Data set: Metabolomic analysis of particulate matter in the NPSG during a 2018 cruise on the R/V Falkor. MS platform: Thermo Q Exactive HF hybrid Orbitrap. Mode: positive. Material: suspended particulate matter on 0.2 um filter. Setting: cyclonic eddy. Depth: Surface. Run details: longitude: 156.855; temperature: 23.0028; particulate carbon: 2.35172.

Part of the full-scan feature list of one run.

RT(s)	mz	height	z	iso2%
1208	442.848	5.7e4	-	-
1209	140.017	1.7e5	-	-
1209	103.956	9.4e4	-	-
1209	180.940	9.0e4	-	-
1209	216.086	8.1e4	-	-
1209	95.049	7.2e4	-	-
1209	141.001	6.5e4	-	-
1209	260.150	5.3e4	-	-
1210	352.896	1.4e5	-	-
1211	165.012	1.9e5	-	-
1211	187.978	8.7e4	-	-
1211	138.983	8.6e4	-	-
1211	140.082	6.7e4	-	-
1211	122.977	5.2e4	-	-
1211	297.131	4.8e4	-	-
1211	548.815	2.6e5	-	-
1211	588.807	1.6e5	-	-
1211	376.878	1.4e5	-	-
1211	526.833	9.2e4	-	-
1211	149.117	8.7e4	-	-
1211	236.072	7.6e4	-	-
1211	604.785	6.3e4	-	-
1212	351.900	1.3e5	-	-
1212	564.792	7.4e4	-	-
1212	123.965	6.5e4	-	-
1212	269.897	5.3e4	-	-
1213	129.031	1.6e5	-	-
1213	550.812	1.5e5	-	-
1213	484.841	1.0e5	-	-
1213	269.136	1.0e5	-	-
1213	80.948	7.8e4	-	-
1213	295.152	7.3e4	-	-
1213	110.060	6.5e4	-	-
1214	352.876	1.8e5	-	-
1214	549.816	9.8e4	-	-
1214	498.819	5.9e4	-	-
1214	285.131	5.8e4	-	-
1215	366.876	9.7e4	-	-
1215	113.071	8.5e4	-	-
1216	311.146	9.2e4	-	-
